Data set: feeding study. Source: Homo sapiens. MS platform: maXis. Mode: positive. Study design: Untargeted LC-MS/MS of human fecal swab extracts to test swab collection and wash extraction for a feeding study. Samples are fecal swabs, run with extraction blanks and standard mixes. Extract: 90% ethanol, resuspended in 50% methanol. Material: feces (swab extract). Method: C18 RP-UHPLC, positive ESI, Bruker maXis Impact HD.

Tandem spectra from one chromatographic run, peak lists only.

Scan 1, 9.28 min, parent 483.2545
481.2493 (0.34)
351.1826 (0.29)
295.1496 (0.33)
279.1210 (0.27)
267.1179 (0.32)
255.1198 (0.33)
251.1252 (0.36)
237.1071 (1.00)
235.1280 (0.38)
223.0935 (0.62)
221.1127 (0.27)
209.0770 (0.53)
197.0769 (0.37)
195.0965 (0.47)
193.0824 (0.38)
181.0831 (0.64)
179.1045 (0.37)
179.0672 (0.30)
163.0736 (0.25)
151.0732 (0.36)
139.0743 (0.39)
137.0950 (0.32)
137.0578 (0.48)
123.0808 (0.36)
123.0419 (0.79)
121.0630 (0.29)
109.1011 (0.51)
97.0642 (0.26)

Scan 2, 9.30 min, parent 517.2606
517.2607 (0.25)
515.4418 (1.00)
515.3683 (0.30)
515.2468 (0.20)
329.1577 (0.27)
313.1617 (0.18)
311.1450 (0.17)
271.1143 (0.36)
269.1335 (0.18)
267.1211 (0.25)
255.1228 (0.33)
237.1078 (0.38)
235.1296 (0.17)
223.0940 (0.17)
211.0958 (0.23)
209.0774 (0.16)
197.0773 (0.43)
195.0978 (0.37)
183.0624 (0.22)
181.0831 (0.43)
179.1040 (0.16)
179.0667 (0.20)
169.0850 (0.19)
139.0740 (0.25)
137.0575 (0.26)
123.0797 (0.38)
123.0399 (0.80)
97.0630 (0.26)

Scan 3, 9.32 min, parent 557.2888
557.2957 (0.22)
425.2124 (0.20)
369.1886 (0.21)
329.1583 (0.26)
313.1584 (0.23)
311.1456 (0.57)
309.1273 (0.20)
295.1499 (0.45)
295.1169 (0.24)
271.1146 (0.25)
267.1189 (0.35)
255.1184 (0.37)
251.1241 (0.31)
239.0880 (0.21)
237.1092 (0.28)
223.0938 (0.30)
211.0949 (0.21)
209.0787 (0.30)
197.0769 (0.42)
195.0986 (0.48)
193.0834 (0.22)
183.0614 (0.26)
181.0819 (0.73)
179.1030 (0.26)
179.0669 (0.35)
137.0563 (0.30)
123.0799 (0.49)
123.0408 (1.00)

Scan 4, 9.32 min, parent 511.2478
511.2534 (0.26)
509.2630 (0.32)
295.1502 (0.33)
293.1324 (0.24)
283.2618 (0.39)
281.1336 (0.24)
267.1188 (0.67)
265.1404 (0.30)
256.2627 (0.36)
255.1233 (0.24)
251.1238 (0.23)
249.1095 (0.30)
237.1096 (0.30)
223.0945 (0.29)
211.0919 (0.28)
209.0783 (0.75)
197.0772 (0.47)
195.0985 (0.27)
193.0833 (0.37)
181.0827 (0.39)
179.1035 (0.34)
137.1315 (0.23)
137.0568 (0.35)
124.0848 (0.24)
123.0811 (0.46)
123.0406 (1.00)
113.0588 (0.26)
97.0636 (0.40)

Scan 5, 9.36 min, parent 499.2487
499.2489 (0.22)
497.2690 (0.25)
369.1885 (0.17)
295.1504 (0.34)
255.1192 (0.44)
253.1411 (0.24)
253.1037 (0.22)
251.1227 (0.33)
237.1096 (0.55)
235.1284 (0.27)
223.0933 (0.25)
221.1146 (0.18)
197.0773 (0.31)
195.0993 (0.28)
193.0836 (0.16)
181.0819 (0.66)
179.1037 (0.18)
179.0679 (0.34)
177.0885 (0.32)
163.0688 (0.17)
139.0726 (0.21)
137.0562 (0.26)
123.0803 (0.34)
123.0410 (1.00)
113.0588 (0.24)
111.0782 (0.22)
109.1004 (0.18)
97.0653 (0.18)

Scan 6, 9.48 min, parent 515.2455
512.5020 (0.23)
325.1625 (0.25)
295.1517 (0.25)
283.2639 (0.40)
283.1169 (0.22)
269.1337 (0.25)
267.1191 (0.33)
256.2618 (0.34)
255.1203 (0.58)
253.1037 (0.39)
237.1101 (0.50)
223.0950 (0.38)
209.0781 (0.51)
197.0772 (0.42)
195.0972 (0.27)
183.0603 (0.29)
181.0835 (0.62)
179.1035 (0.27)
177.0873 (0.22)
139.0737 (0.24)
137.0946 (0.45)
137.0561 (0.36)
123.0794 (0.73)
123.0407 (1.00)
121.0622 (0.22)
99.0442 (0.32)
97.0641 (0.23)
95.0843 (0.26)

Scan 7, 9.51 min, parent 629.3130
627.4970 (0.42)
369.1880 (0.33)
341.1557 (0.47)
329.1548 (1.00)
325.1617 (0.33)
323.1433 (0.36)
313.1606 (0.29)
311.1454 (0.40)
309.1676 (0.37)
309.1301 (0.30)
295.1503 (0.50)
267.1205 (0.30)
255.1197 (0.54)
253.1009 (0.30)
239.0904 (0.26)
237.1088 (0.59)
235.1300 (0.29)
211.0932 (0.36)
209.0775 (0.63)
197.0771 (0.55)
195.0994 (0.59)
193.0815 (0.43)
183.0635 (0.33)
181.0833 (0.43)
153.0509 (0.31)
137.0564 (0.68)
123.0799 (0.50)
123.0408 (0.89)

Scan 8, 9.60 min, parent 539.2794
539.2850 (0.32)
537.2614 (0.26)
311.1450 (0.28)
295.1492 (0.45)
295.1156 (0.22)
282.2787 (1.00)
279.1208 (0.29)
267.1208 (0.31)
256.2631 (0.35)
253.1055 (0.27)
251.1258 (0.38)
237.1097 (0.43)
235.1298 (0.25)
223.0975 (0.25)
209.0783 (0.36)
197.0774 (0.37)
195.0994 (0.41)
193.0830 (0.39)
181.0827 (0.61)
179.1050 (0.30)
179.0680 (0.32)
177.0893 (0.22)
137.0562 (0.54)
123.1166 (0.39)
123.0798 (0.46)
123.0416 (0.73)
109.1008 (0.30)
97.0643 (0.25)

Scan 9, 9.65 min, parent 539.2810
539.2819 (0.32)
537.2615 (0.32)
311.2905 (0.24)
295.1517 (0.38)
295.1140 (0.26)
293.1352 (0.24)
282.2786 (1.00)
281.1351 (0.29)
279.1216 (0.28)
251.1259 (0.32)
237.1095 (0.59)
235.1306 (0.27)
223.0944 (0.30)
221.1145 (0.31)
209.0781 (0.25)
195.0988 (0.38)
181.0846 (0.48)
179.1048 (0.31)
179.0680 (0.30)
151.1469 (0.28)
139.0749 (0.23)
137.0951 (0.25)
137.0559 (0.40)
123.1161 (0.28)
123.0793 (0.67)
123.0416 (0.59)
109.1000 (0.28)
97.0637 (0.32)

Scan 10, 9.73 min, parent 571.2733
569.3008 (0.23)
329.1581 (0.50)
327.1426 (0.24)
325.1614 (0.21)
323.1459 (0.32)
313.1630 (0.32)
311.1480 (0.39)
309.1648 (0.21)
295.1512 (0.26)
267.1197 (0.41)
255.1199 (0.61)
253.1055 (0.37)
251.1245 (0.26)
237.1097 (0.56)
209.0784 (0.42)
197.0786 (0.68)
195.0994 (0.51)
193.0813 (0.29)
183.0625 (0.41)
181.0836 (0.53)
179.1045 (0.29)
179.0664 (0.26)
139.0740 (0.22)
137.0574 (0.56)
123.0796 (0.45)
123.0415 (1.00)
97.0639 (0.23)
95.0838 (0.21)

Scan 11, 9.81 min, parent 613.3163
611.3368 (0.25)
611.3026 (0.26)
369.1871 (0.28)
341.1577 (0.36)
329.1570 (0.61)
323.1478 (0.30)
313.1648 (0.26)
311.1473 (0.62)
309.1314 (0.49)
295.1508 (0.39)
293.1336 (0.29)
255.1207 (0.35)
253.1044 (0.40)
251.1243 (0.33)
237.1103 (0.87)
223.0955 (0.47)
211.0917 (0.29)
209.0775 (0.35)
197.0788 (0.49)
195.0988 (0.40)
193.1212 (0.26)
183.0616 (0.36)
181.0839 (0.73)
179.0671 (0.25)
137.0568 (0.63)
123.0795 (0.52)
123.0409 (1.00)
97.0645 (0.43)

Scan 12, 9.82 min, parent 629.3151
629.3122 (0.22)
627.3073 (0.27)
341.1551 (0.27)
329.1569 (1.00)
327.1405 (0.26)
325.1630 (0.30)
323.1460 (0.33)
311.1477 (0.45)
295.1512 (0.25)
295.1137 (0.22)
267.1190 (0.25)
265.1044 (0.25)
255.1183 (0.41)
253.1067 (0.25)
237.1101 (0.37)
235.1301 (0.22)
223.0915 (0.30)
209.0781 (0.45)
197.0778 (0.49)
195.0997 (0.29)
193.0838 (0.39)
181.0838 (0.61)
179.1061 (0.23)
139.0755 (0.23)
137.0570 (0.40)
123.0800 (0.40)
123.0421 (0.70)
97.0651 (0.22)

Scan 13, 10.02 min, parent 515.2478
513.2657 (0.27)
325.1602 (0.25)
283.2634 (0.25)
269.1344 (0.34)
267.1198 (0.39)
255.1210 (0.54)
253.1034 (0.28)
251.1250 (0.26)
237.1088 (0.45)
209.0788 (0.32)
197.0789 (0.48)
195.0986 (0.28)
181.0841 (0.44)
179.1072 (0.30)
179.0677 (0.27)
153.0920 (0.25)
139.0741 (0.46)
137.0948 (0.33)
137.0571 (0.48)
124.0862 (0.49)
123.0799 (1.00)
123.0423 (0.90)
121.1002 (0.29)
113.0597 (0.31)
109.1001 (0.33)
109.0647 (0.29)
99.0441 (0.26)
97.0641 (0.54)

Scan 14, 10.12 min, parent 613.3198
610.3470 (0.30)
341.1564 (0.39)
329.1570 (0.74)
323.1479 (0.35)
311.1463 (0.76)
309.1654 (0.42)
295.1512 (0.55)
295.1183 (0.27)
283.1167 (0.26)
267.1214 (0.31)
255.1207 (0.49)
253.1057 (0.35)
251.1257 (0.40)
237.1087 (0.80)
235.1304 (0.38)
223.0946 (0.26)
209.0776 (0.46)
197.0767 (0.53)
195.0975 (0.71)
193.0833 (0.30)
181.0832 (0.57)
179.1054 (0.37)
151.0739 (0.32)
137.0566 (0.55)
123.0807 (1.00)
123.0419 (0.70)
109.1007 (0.27)
97.0645 (0.41)

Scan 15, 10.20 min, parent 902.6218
902.6209 (1.00)
900.6189 (0.06)
900.3535 (0.07)
900.2910 (0.07)
900.1057 (0.06)
899.9518 (0.09)
899.8550 (0.05)
899.6172 (0.07)
425.2166 (0.04)
255.1198 (0.07)
237.1112 (0.05)
233.1759 (0.08)
209.0798 (0.05)
197.0781 (0.05)
195.1013 (0.05)
186.1234 (0.08)
181.0839 (0.06)
175.1338 (0.18)
157.1217 (0.07)
131.0704 (0.05)
123.0793 (0.08)
123.0420 (0.06)
117.0910 (0.17)
115.0748 (0.08)
108.0859 (0.05)
99.0800 (0.08)
97.0636 (0.04)
87.0438 (0.05)

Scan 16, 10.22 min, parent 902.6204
902.6176 (1.00)
900.6167 (0.08)
900.3539 (0.06)
900.2844 (0.08)
900.1124 (0.07)
899.9543 (0.08)
899.8551 (0.05)
899.6123 (0.07)
795.5408 (0.04)
563.3701 (0.04)
439.2325 (0.04)
237.1102 (0.05)
233.1732 (0.07)
209.0752 (0.04)
197.0796 (0.06)
195.1016 (0.09)
186.1219 (0.05)
181.0851 (0.05)
175.1329 (0.21)
157.1217 (0.05)
137.0575 (0.07)
123.0802 (0.06)
123.0402 (0.07)
117.0907 (0.20)
115.0749 (0.08)
108.0852 (0.06)
99.0800 (0.05)
97.0640 (0.06)

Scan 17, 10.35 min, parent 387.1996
387.1973 (0.21)
385.3445 (0.24)
256.1262 (0.19)
255.1206 (0.79)
237.1101 (0.21)
197.0794 (0.21)
183.0641 (0.42)
181.0825 (0.26)
169.0854 (0.29)
165.0884 (0.18)
161.0964 (0.17)
159.1179 (0.21)
139.0742 (0.16)
137.0965 (0.20)
137.0584 (0.24)
135.1147 (0.18)
124.0846 (0.16)
123.0795 (1.00)
123.0420 (0.34)
121.1004 (0.24)
121.0617 (0.18)
109.1007 (0.17)
109.0645 (0.85)
101.0600 (0.19)
99.0424 (0.16)
97.0648 (0.85)
95.0842 (0.25)
93.0692 (0.18)

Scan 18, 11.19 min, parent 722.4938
685.4405 (0.11)
665.4623 (0.06)
664.4590 (0.24)
663.4553 (0.59)
609.4031 (0.06)
608.3978 (0.35)
607.3925 (0.88)
553.3494 (0.06)
552.3350 (0.33)
551.3309 (1.00)
497.2717 (0.04)
496.2712 (0.29)
495.2684 (0.92)
440.2043 (0.06)
439.2038 (0.18)
397.1844 (0.05)
387.2013 (0.05)
383.1414 (0.04)
311.1527 (0.04)
209.0802 (0.07)
181.0836 (0.05)
141.0921 (0.05)
137.0968 (0.04)
137.0578 (0.05)
123.0809 (0.11)
123.0423 (0.10)
111.0808 (0.05)
97.0661 (0.08)

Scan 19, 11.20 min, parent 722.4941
686.4410 (0.05)
685.4384 (0.18)
665.4632 (0.09)
664.4592 (0.32)
663.4578 (0.65)
609.3984 (0.10)
608.3965 (0.37)
607.3931 (1.00)
553.3392 (0.08)
552.3354 (0.34)
551.3319 (0.94)
497.2749 (0.05)
496.2725 (0.33)
495.2677 (0.94)
440.2112 (0.07)
439.2045 (0.17)
381.1956 (0.03)
181.0837 (0.03)
169.0855 (0.03)
157.0894 (0.03)
137.0945 (0.03)
137.0600 (0.04)
123.0805 (0.04)
123.0414 (0.04)
121.1010 (0.03)
115.0741 (0.03)
109.1029 (0.03)
97.0652 (0.03)

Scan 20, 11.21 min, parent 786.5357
665.4656 (0.05)
664.4622 (0.21)
663.4584 (0.53)
609.4009 (0.06)
608.4006 (0.23)
607.3925 (0.53)
552.3354 (0.27)
551.3307 (0.49)
496.2730 (0.15)
495.2669 (0.29)
439.2026 (0.07)
425.2152 (0.05)
381.1925 (0.07)
369.1875 (0.07)
237.1096 (0.08)
209.0798 (0.06)
197.0799 (0.09)
195.1001 (0.06)
183.0648 (0.06)
181.0870 (0.08)
125.0903 (0.15)
125.0597 (0.07)
124.0871 (1.00)
123.0812 (0.12)
123.0435 (0.08)
122.0950 (0.07)
117.0903 (0.07)
97.0636 (0.08)

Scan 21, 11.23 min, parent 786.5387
665.4589 (0.05)
664.4615 (0.18)
663.4567 (0.37)
608.4016 (0.23)
607.3945 (0.45)
553.3408 (0.06)
552.3407 (0.15)
551.3334 (0.47)
496.2725 (0.11)
495.2710 (0.29)
439.2127 (0.04)
387.2028 (0.05)
369.1914 (0.04)
295.1551 (0.04)
209.0821 (0.05)
197.0794 (0.04)
193.0837 (0.05)
179.1064 (0.04)
175.1322 (0.04)
155.1072 (0.04)
139.0746 (0.04)
125.0891 (0.06)
125.0596 (0.06)
124.0873 (1.00)
123.0817 (0.07)
123.0422 (0.06)
122.0956 (0.05)
97.0651 (0.06)

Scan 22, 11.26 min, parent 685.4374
685.4391 (1.00)
683.3303 (0.10)
387.1977 (0.08)
381.1865 (0.08)
341.1578 (0.09)
329.1650 (0.08)
311.1465 (0.11)
295.1546 (0.12)
255.1252 (0.18)
253.1051 (0.07)
237.1119 (0.09)
209.0778 (0.10)
197.0801 (0.14)
195.0982 (0.08)
183.0626 (0.09)
181.0843 (0.13)
179.0692 (0.09)
163.1106 (0.07)
137.0579 (0.10)
124.0884 (0.08)
123.0811 (0.20)
123.0421 (0.17)
121.1009 (0.09)
115.0749 (0.10)
109.1011 (0.07)
109.0652 (0.08)
99.0426 (0.10)
97.0640 (0.13)

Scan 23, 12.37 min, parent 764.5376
764.5381 (1.00)
762.5142 (0.08)
762.0150 (0.07)
459.2274 (0.05)
443.2332 (0.07)
441.2137 (0.05)
431.2010 (0.05)
415.2014 (0.05)
409.2241 (0.05)
403.1987 (0.05)
387.2048 (0.06)
369.1945 (0.07)
355.1812 (0.05)
329.1630 (0.09)
295.1598 (0.05)
271.1208 (0.06)
255.1251 (0.10)
251.1304 (0.05)
237.1123 (0.09)
223.0979 (0.05)
211.0962 (0.06)
209.0851 (0.07)
197.0831 (0.11)
195.1015 (0.08)
183.0658 (0.06)
181.0860 (0.07)
137.0591 (0.15)
123.0435 (0.11)

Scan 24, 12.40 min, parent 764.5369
764.5409 (1.00)
762.2615 (0.05)
761.3942 (0.05)
431.1969 (0.06)
415.1963 (0.05)
403.1986 (0.13)
399.2109 (0.06)
387.2053 (0.11)
385.1897 (0.07)
381.2004 (0.05)
369.1937 (0.06)
341.1625 (0.06)
329.1626 (0.08)
283.1222 (0.05)
269.1411 (0.07)
267.1236 (0.07)
255.1251 (0.06)
237.1135 (0.06)
223.0961 (0.10)
221.1187 (0.06)
211.0969 (0.10)
209.0813 (0.08)
197.0811 (0.13)
195.1021 (0.07)
193.0860 (0.07)
179.0724 (0.06)
137.0592 (0.08)
123.0426 (0.11)

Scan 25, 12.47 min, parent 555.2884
555.2918 (0.23)
553.3046 (0.39)
311.1534 (0.41)
309.1717 (0.17)
309.1387 (0.20)
307.1617 (0.18)
297.1385 (0.20)
295.1566 (0.27)
279.1278 (0.21)
267.1257 (0.25)
255.1260 (0.25)
253.1102 (0.20)
251.1310 (0.28)
251.0946 (0.15)
237.1145 (0.60)
223.1006 (0.20)
209.0824 (0.31)
207.1027 (0.16)
197.0816 (0.43)
195.1045 (0.40)
193.0870 (0.26)
181.0859 (0.50)
179.1069 (0.20)
179.0708 (0.25)
165.0556 (0.16)
137.0590 (0.33)
123.0430 (1.00)
121.0641 (0.16)

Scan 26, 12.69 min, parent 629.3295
629.3325 (0.29)
357.1577 (0.21)
341.1703 (0.31)
330.1710 (0.19)
329.1641 (1.00)
327.1513 (0.20)
325.1707 (0.24)
323.1537 (0.49)
313.1708 (0.30)
311.1541 (0.35)
309.1350 (0.23)
295.1589 (0.43)
293.1402 (0.24)
267.1259 (0.19)
255.1245 (0.47)
253.1467 (0.19)
253.1119 (0.23)
237.1153 (0.43)
223.0986 (0.39)
211.1008 (0.23)
209.0839 (0.44)
197.0820 (0.57)
195.1018 (0.48)
193.0861 (0.37)
183.0664 (0.21)
181.0877 (0.61)
137.0602 (0.46)
123.0446 (0.91)

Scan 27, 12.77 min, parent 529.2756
529.2805 (0.21)
527.3026 (0.14)
527.2604 (0.15)
339.1876 (0.17)
329.1632 (0.23)
325.1722 (0.17)
311.1587 (0.13)
295.1573 (0.18)
283.1219 (0.20)
267.1268 (0.34)
265.1469 (0.16)
265.1149 (0.16)
255.1252 (0.28)
253.1093 (0.16)
251.1311 (0.15)
237.1174 (0.32)
223.0998 (0.30)
221.1197 (0.15)
211.0982 (0.20)
209.0840 (0.74)
197.0843 (0.48)
195.1037 (0.13)
193.0875 (0.26)
183.0662 (0.20)
181.0880 (0.39)
179.0710 (0.28)
137.0608 (0.44)
123.0442 (1.00)

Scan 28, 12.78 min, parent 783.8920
783.8930 (1.00)
781.5278 (0.05)
780.7842 (0.05)
780.5344 (0.09)
780.0366 (0.05)
443.2364 (0.05)
397.1964 (0.05)
385.1892 (0.06)
383.1822 (0.05)
381.1995 (0.06)
369.1971 (0.06)
329.1665 (0.05)
311.1536 (0.07)
295.1598 (0.07)
281.1410 (0.05)
267.1290 (0.09)
255.1242 (0.06)
253.1117 (0.06)
237.1171 (0.07)
223.0989 (0.06)
211.1003 (0.08)
209.0836 (0.12)
197.0846 (0.05)
193.0854 (0.06)
181.0876 (0.09)
177.0913 (0.05)
137.0602 (0.06)
123.0446 (0.19)

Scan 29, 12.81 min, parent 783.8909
783.8908 (1.00)
781.4304 (0.08)
781.0366 (0.06)
780.7879 (0.08)
780.5422 (0.08)
780.2905 (0.09)
439.2408 (0.06)
425.2266 (0.06)
411.2148 (0.05)
397.1957 (0.06)
385.1930 (0.06)
369.2011 (0.05)
367.1793 (0.05)
341.1635 (0.05)
323.1577 (0.05)
267.1259 (0.05)
255.1231 (0.09)
251.1321 (0.05)
237.1145 (0.08)
223.1008 (0.08)
209.0844 (0.11)
197.0838 (0.07)
195.1044 (0.10)
193.0879 (0.05)
183.0669 (0.05)
181.0864 (0.07)
137.0596 (0.07)
123.0441 (0.19)

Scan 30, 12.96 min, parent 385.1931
385.1922 (0.07)
383.2109 (0.15)
295.1582 (0.15)
281.1420 (0.10)
255.1605 (0.08)
255.1267 (1.00)
253.1474 (0.08)
253.1098 (0.09)
251.1322 (0.08)
237.1161 (0.32)
235.1423 (0.09)
225.0790 (0.16)
223.1003 (0.14)
211.0997 (0.09)
209.0844 (0.20)
197.0831 (0.31)
195.1017 (0.18)
193.0891 (0.11)
183.0673 (0.52)
181.0878 (0.26)
179.1101 (0.15)
179.0736 (0.22)
165.0559 (0.17)
163.0759 (0.09)
137.0606 (0.14)
135.0827 (0.07)
123.0443 (0.60)
121.0652 (0.30)

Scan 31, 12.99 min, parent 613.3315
613.3391 (0.35)
611.3488 (0.31)
610.3518 (0.39)
353.1651 (0.26)
351.1863 (0.31)
329.1659 (0.73)
323.1536 (0.35)
313.1679 (0.28)
311.1539 (0.73)
309.1734 (0.30)
295.1591 (0.82)
279.1266 (0.28)
255.1264 (0.44)
253.1120 (0.33)
251.1319 (0.30)
237.1168 (0.79)
223.1004 (0.35)
211.0987 (0.32)
209.0844 (0.71)
197.0840 (0.52)
195.1036 (0.29)
193.0887 (0.39)
183.0673 (0.30)
181.0864 (0.66)
179.0712 (0.27)
177.0935 (0.26)
137.0602 (0.44)
123.0445 (1.00)

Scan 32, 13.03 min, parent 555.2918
555.2869 (0.40)
553.3029 (0.47)
325.1720 (0.25)
311.1545 (0.42)
295.1584 (0.40)
295.1244 (0.39)
293.1441 (0.32)
283.1237 (0.24)
279.1288 (0.27)
267.1276 (0.22)
255.1267 (0.53)
253.1096 (0.40)
251.1316 (0.54)
237.1158 (0.76)
235.1354 (0.28)
223.1007 (0.33)
221.1206 (0.26)
209.0838 (0.52)
197.0835 (0.55)
195.1034 (0.58)
193.0871 (0.27)
181.0873 (0.71)
179.0714 (0.40)
177.0925 (0.31)
165.0555 (0.24)
137.0599 (0.25)
123.0447 (1.00)
121.0645 (0.26)

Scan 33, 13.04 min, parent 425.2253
425.2285 (0.47)
423.2482 (0.37)
423.2055 (0.41)
295.1599 (0.32)
293.1445 (0.19)
277.1484 (0.16)
267.1260 (0.29)
253.1449 (0.21)
251.1323 (0.19)
251.0964 (0.20)
237.1146 (1.00)
235.1365 (0.27)
235.0984 (0.16)
223.1006 (0.38)
211.1006 (0.16)
209.0828 (0.62)
207.1045 (0.16)
195.1041 (0.45)
193.0875 (0.66)
183.0676 (0.15)
181.0878 (0.46)
179.1073 (0.45)
179.0702 (0.43)
177.0937 (0.28)
165.0566 (0.23)
137.0612 (0.18)
123.0445 (0.79)
121.0661 (0.23)

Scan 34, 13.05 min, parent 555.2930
555.2863 (0.28)
553.3051 (0.51)
351.1896 (0.25)
313.1686 (0.27)
311.1531 (0.37)
309.1758 (0.34)
307.1617 (0.25)
297.1427 (0.25)
295.1587 (0.74)
295.1224 (0.41)
293.1797 (0.25)
281.1454 (0.30)
279.1283 (0.27)
267.1263 (0.41)
255.1268 (0.32)
253.1136 (0.28)
251.1307 (0.40)
237.1165 (0.93)
235.1361 (0.44)
223.1026 (0.48)
209.0847 (0.76)
197.0844 (0.54)
195.1037 (0.53)
193.0872 (0.38)
181.0880 (0.69)
177.0913 (0.32)
137.0607 (0.55)
123.0442 (1.00)

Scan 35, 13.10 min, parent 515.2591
515.2651 (0.14)
513.2758 (0.21)
325.1696 (0.20)
297.1381 (0.19)
295.1592 (0.16)
283.1209 (0.17)
271.1204 (0.14)
267.1265 (0.36)
255.1247 (0.34)
253.1480 (0.24)
253.1124 (0.23)
251.1335 (0.19)
251.0980 (0.14)
237.1144 (0.39)
223.0976 (0.24)
211.0976 (0.20)
209.0822 (0.39)
197.0830 (0.40)
195.1041 (0.40)
193.0875 (0.22)
183.0653 (0.17)
181.0882 (0.48)
179.1082 (0.16)
179.0730 (0.21)
165.0565 (0.15)
137.0596 (0.34)
123.0443 (1.00)
121.0644 (0.17)

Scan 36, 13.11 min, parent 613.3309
613.3342 (0.34)
611.3510 (0.43)
611.3252 (0.41)
610.3535 (0.32)
369.1980 (0.32)
341.1664 (0.59)
329.1639 (0.74)
323.1509 (0.52)
311.1540 (0.64)
309.1723 (0.41)
309.1366 (0.36)
307.1593 (0.32)
295.1592 (0.66)
267.1273 (0.43)
255.1268 (0.60)
253.1458 (0.31)
251.1317 (0.49)
237.1155 (0.65)
235.1370 (0.37)
209.0834 (0.66)
197.0818 (0.38)
195.1035 (0.79)
193.0856 (0.39)
183.0660 (0.40)
181.0868 (0.72)
163.0741 (0.32)
137.0612 (0.59)
123.0443 (1.00)

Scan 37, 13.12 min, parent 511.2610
511.2647 (0.44)
509.2711 (0.65)
325.1702 (0.34)
311.1552 (0.31)
295.1586 (0.52)
269.1407 (0.35)
267.1259 (0.65)
265.1121 (0.34)
255.1256 (0.33)
251.1318 (0.54)
251.0944 (0.30)
237.1161 (0.58)
235.1347 (0.35)
223.0990 (0.51)
221.1191 (0.35)
209.0838 (0.82)
197.0808 (0.33)
195.1034 (0.63)
193.0887 (0.38)
183.0661 (0.28)
181.0863 (0.40)
179.1085 (0.32)
179.0723 (0.36)
177.0921 (0.31)
137.0606 (0.51)
124.0905 (0.29)
123.0821 (0.27)
123.0447 (1.00)

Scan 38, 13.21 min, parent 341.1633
341.1628 (0.40)
339.1885 (0.23)
339.1479 (0.16)
311.1200 (0.08)
255.1215 (0.11)
253.1497 (0.08)
237.1124 (0.09)
235.1336 (0.08)
223.0996 (0.10)
211.0990 (0.20)
210.0847 (0.12)
209.0819 (1.00)
197.0808 (0.12)
193.0868 (0.11)
191.0728 (0.10)
183.0661 (0.36)
181.0878 (0.14)
179.0708 (0.10)
165.0934 (0.07)
165.0544 (0.14)
163.0750 (0.14)
155.0705 (0.07)
153.0920 (0.09)
137.0980 (0.08)
137.0605 (0.08)
133.1037 (0.07)
123.0426 (0.20)
109.0672 (0.11)

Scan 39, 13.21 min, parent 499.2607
499.2565 (0.42)
497.2729 (0.37)
497.2493 (0.37)
311.1516 (0.25)
309.1742 (0.40)
295.1572 (0.52)
267.1262 (0.38)
255.1253 (0.48)
253.1434 (0.28)
253.1082 (0.40)
251.1305 (0.50)
239.1279 (0.25)
237.1136 (0.98)
235.1360 (0.42)
223.0988 (0.56)
211.0989 (0.30)
209.0823 (0.50)
197.0821 (0.43)
195.1029 (0.61)
193.0880 (0.27)
183.0645 (0.31)
181.0870 (0.94)
179.0720 (0.31)
177.0909 (0.43)
139.0766 (0.25)
137.0585 (0.35)
123.0432 (1.00)
121.0656 (0.28)

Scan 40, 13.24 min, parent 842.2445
842.2449 (1.00)
840.6851 (0.07)
840.2952 (0.06)
840.0776 (0.05)
839.4680 (0.07)
839.2318 (0.06)
831.4788 (0.05)
831.2308 (0.05)
828.2854 (0.07)
809.9827 (0.06)
809.4800 (0.09)
809.2258 (0.10)
808.9775 (0.06)
784.4595 (0.05)
498.9083 (0.05)
430.9218 (0.28)
362.9340 (0.32)
294.9463 (0.08)
226.9558 (0.79)
221.1178 (0.07)
210.1179 (0.06)
177.1149 (0.07)
166.0941 (0.06)
158.9673 (0.12)
144.0796 (0.09)
133.0878 (0.14)
123.0427 (0.06)
90.9789 (0.07)

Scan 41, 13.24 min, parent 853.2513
853.2509 (1.00)
851.4880 (0.07)
851.1639 (0.08)
850.9814 (0.06)
837.2881 (0.07)
828.2887 (0.07)
820.7315 (0.06)
820.4853 (0.09)
820.2279 (0.09)
819.9861 (0.13)
787.4670 (0.06)
787.2108 (0.06)
430.9245 (0.10)
362.9316 (0.06)
254.1488 (0.09)
251.1315 (0.06)
242.9270 (0.06)
226.9551 (0.25)
210.1205 (0.06)
197.0819 (0.07)
193.0881 (0.06)
188.1075 (0.09)
177.1161 (0.11)
166.0921 (0.09)
144.0793 (0.11)
133.0881 (0.09)
123.0451 (0.09)
89.0596 (0.09)

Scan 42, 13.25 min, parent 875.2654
875.2693 (1.00)
873.4438 (0.12)
872.5025 (0.12)
864.2672 (0.16)
842.7406 (0.14)
842.5007 (0.15)
842.2474 (0.17)
841.9837 (0.12)
430.9291 (0.16)
362.9351 (0.15)
271.1200 (0.09)
232.1367 (0.09)
226.9554 (0.60)
221.1415 (0.11)
211.0956 (0.14)
209.0826 (0.14)
197.0850 (0.11)
195.1024 (0.17)
188.1073 (0.28)
177.1128 (0.18)
166.0933 (0.29)
164.0845 (0.10)
158.9677 (0.15)
144.0798 (0.20)
137.0578 (0.10)
133.0874 (0.26)
132.9897 (0.10)
89.0607 (0.10)
